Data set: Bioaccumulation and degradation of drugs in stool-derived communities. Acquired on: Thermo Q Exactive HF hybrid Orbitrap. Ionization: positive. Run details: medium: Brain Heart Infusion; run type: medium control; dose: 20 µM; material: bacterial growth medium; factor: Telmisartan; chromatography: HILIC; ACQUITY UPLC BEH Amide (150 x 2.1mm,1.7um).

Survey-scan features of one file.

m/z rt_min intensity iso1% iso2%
214.0897 0.34 9.4e7 10 4
287.8890 0.34 3.3e7 6 8
113.9639 0.34 3.0e7 2 2
103.9559 0.34 1.5e7 - -
145.9855 0.34 7.9e6 4 42
105.9541 0.34 6.6e6 - -
139.9633 0.34 6.3e6 3 9
72.0813 0.34 5.0e6 5 -
182.9852 0.34 1.2e8 4 14
328.9155 0.34 2.4e7 11 13
159.9692 0.34 2.1e7 - -
305.8995 0.34 1.2e7 6 12
102.1280 0.34 8.1e6 - -
118.0865 0.34 8.0e6 6 -
180.9898 0.34 7.4e6 - -
186.9810 0.35 6.5e6 5 15
139.9879 0.35 5.5e6 - -
589.3971 0.36 1.2e7 36 10
163.1329 0.36 8.3e6 - -
385.2456 0.37 4.8e7 21 8
569.4059 0.38 6.8e6 41 -
459.2406 0.39 1.0e7 26 -
431.2092 0.40 7.7e6 22 -
211.0866 0.40 5.1e6 12 -
390.3216 0.40 8.7e6 23 -
137.1074 0.41 2.1e7 - -
432.2382 0.41 1.1e7 - -
362.2902 0.41 9.7e6 - -
199.1126 0.41 9.6e6 - -
327.2531 0.41 5.7e6 - -
415.2117 0.41 4.9e6 - -
123.0918 0.42 2.0e7 6 -
109.0763 0.42 9.4e7 5 -
121.0683 0.42 1.7e7 5 5
352.0955 0.42 1.6e7 15 -
138.9954 0.42 1.1e7 - -
193.1700 0.42 6.6e6 - -
515.2444 0.43 1.1e9 37 7
258.1258 0.43 1.3e8 33 -
211.1441 0.43 8.0e7 11 -
110.0203 0.43 3.0e7 - -
328.9154 0.43 1.8e7 10 14
128.8089 0.43 1.2e7 - -
305.1761 0.43 1.2e7 20 -
287.8887 0.43 1.2e7 7 9
211.0754 0.43 1.1e7 17 -
102.1280 0.43 8.4e6 8 -
128.8120 0.43 8.3e6 - -
345.0534 0.43 7.9e6 18 -
111.0919 0.43 6.2e6 - -
154.9903 0.43 6.2e6 - -
305.8994 0.43 5.1e6 - -
167.1179 0.43 4.8e6 10 -
245.1285 0.43 6.0e7 14 -
197.1285 0.43 3.1e7 10 -
338.0798 0.43 6.2e6 14 -
132.1020 0.44 1.5e7 - -
105.0371 0.44 9.5e6 5 6
156.1020 0.44 6.8e6 9 -
144.0478 0.44 6.0e6 - -
229.1006 0.45 1.9e7 10 4
152.0706 0.45 6.5e6 10 -
165.1023 0.45 1.1e7 9 -
139.0866 0.45 8.1e6 - -
153.1023 0.46 1.1e7 9 -
142.0863 0.46 9.4e6 8 -
74.0969 0.47 7.5e6 - -
144.9822 0.47 1.8e7 - -
96.0447 0.47 6.2e6 9 -
241.1547 0.51 1.1e7 12 -
110.0203 0.51 1.1e7 - -
125.0711 0.51 4.8e6 - -
202.1438 0.51 7.3e6 10 -
139.0866 0.52 3.4e7 7 -
93.0373 0.53 2.3e7 3 5
195.1129 0.53 1.1e7 10 -
227.1391 0.53 7.6e6 11 -
98.5124 0.53 6.5e6 - -
309.0871 0.53 4.8e6 20 -
79.0217 0.53 3.1e7 - -
86.0605 0.53 2.3e7 4 -
430.2009 0.53 1.3e7 22 -
181.0972 0.53 4.8e6 9 -
114.0552 0.54 6.8e6 4 -
384.2131 0.54 4.8e6 19 -
100.0760 0.55 1.1e8 5 -
261.1235 0.55 1.2e7 15 -
118.0865 0.55 7.7e6 - -
361.0483 0.55 5.3e6 - -
219.9726 0.55 5.4e7 4 4
178.9460 0.55 1.9e7 - -
126.4943 0.56 5.3e6 - -
252.1231 0.56 4.7e6 - -
80.0249 0.56 9.1e7 2 -
79.0216 0.57 4.3e9 3 7
178.0897 0.58 4.8e6 - -
256.9600 0.58 8.5e7 5 -
110.0603 0.58 3.4e7 - -
63.9982 0.58 2.8e7 - -
79.0217 0.59 5.6e9 0 6
80.0211 0.59 5.5e7 3 16
144.9879 0.59 2.9e7 - -
158.0347 0.59 1.5e7 - -
101.0035 0.59 6.5e6 - -
157.0352 0.60 9.0e8 4 9
61.0112 0.60 2.4e7 - -
258.9554 0.60 6.0e6 - -
79.0216 0.61 5.4e9 0 6
254.9646 0.61 6.0e6 - -
80.0250 0.62 1.5e8 2 -
81.0174 0.63 3.1e8 - -
123.0555 0.64 8.4e7 6 -
120.0480 0.64 1.0e7 - -
79.0216 0.65 4.3e9 - -
273.9500 0.65 5.9e6 - -
80.0211 0.66 3.3e7 - -
110.0603 0.66 3.4e7 7 -
261.1235 0.67 2.0e7 13 -
79.0250 0.68 2.4e7 - -
79.0264 0.68 1.0e7 - -
79.0359 0.68 6.1e6 - -
236.9627 0.68 4.7e6 - -
126.0551 0.69 9.5e6 - -
218.1387 0.69 7.0e6 16 -
183.1129 0.69 5.9e6 14 -
167.0816 0.69 4.8e6 - -
227.1391 0.69 4.7e6 12 -
199.1077 0.69 7.8e6 10 -
169.0972 0.69 7.3e6 - -
81.0174 0.71 9.1e7 - -
79.0346 0.71 8.5e6 - -
79.0096 0.71 7.5e6 - -
155.0816 0.71 7.3e6 8 -
86.0605 0.72 2.9e7 5 -
146.0812 0.72 2.2e7 8 -
193.1700 0.74 8.7e6 14 -
213.1387 0.74 7.3e6 - -
79.0217 0.75 7.8e8 - -
144.9822 0.76 6.2e6 - -
169.0761 0.76 5.4e6 - -
182.9853 0.77 2.9e7 5 -
182.1289 0.77 6.9e6 - -
179.1544 0.78 1.5e7 12 -
314.2076 0.78 1.2e7 16 -
140.0707 0.78 9.6e6 8 -
141.9587 0.78 8.0e6 4 5
98.0604 0.78 6.7e6 7 -
205.1701 0.78 4.9e6 13 -
110.0203 0.80 5.5e6 - -
165.1387 0.82 2.4e7 10 -
191.1543 0.82 8.8e6 12 -
293.1133 0.83 7.1e6 - -
199.1230 0.84 1.2e7 11 -
79.0217 0.85 1.6e8 - -
250.1164 0.85 7.4e6 10 -
102.1281 0.86 1.0e7 - -
185.0922 0.86 8.1e6 8 -
157.0973 0.86 6.8e6 7 -
298.0970 0.87 8.8e7 11 4
228.1344 0.87 6.3e7 11 1
211.1078 0.87 1.2e7 11 -
88.1125 0.87 5.1e6 - -
124.0871 0.87 6.6e6 - -
151.1231 0.88 3.7e7 10 -
213.1235 0.88 6.2e6 12 -
243.1342 0.89 8.6e6 14 -
185.1074 0.92 1.1e7 13 -
262.1188 0.92 5.5e6 17 -
61.0402 0.93 5.1e6 - -
186.0762 0.93 6.1e6 11 -
183.0917 0.95 6.1e6 - -
220.1181 0.95 6.2e7 9 1
242.1001 0.95 7.2e6 9 -
124.0871 0.98 7.0e6 - -
242.1500 0.99 6.7e7 10 2
199.1079 0.99 3.6e7 9 1
132.1021 0.99 2.3e7 7 -
264.1321 0.99 1.3e7 12 -
225.1235 0.99 1.3e7 - -
86.0969 0.99 6.7e6 7 -
255.0064 0.99 4.9e6 11 11
175.1078 0.99 1.1e7 7 -
411.2605 1.00 2.1e7 21 3
185.0922 1.02 1.2e7 10 -
276.1345 1.02 6.8e6 - -
118.0865 1.03 7.1e6 - -
124.0395 1.03 3.6e7 6 -
214.1187 1.05 1.3e7 9 -
427.2554 1.05 8.2e6 22 -
79.0217 1.05 7.0e7 - -
215.1392 1.05 4.7e6 12 9
330.2026 1.06 1.1e7 18 -
102.1281 1.06 1.1e7 7 -
88.1126 1.06 5.1e6 - -
246.0909 1.07 5.3e6 - -
227.1027 1.07 4.6e7 10 1
209.0922 1.07 9.8e6 12 -
140.0819 1.09 8.2e6 - -
150.0775 1.09 7.1e6 7 -
124.0871 1.10 8.0e6 - -
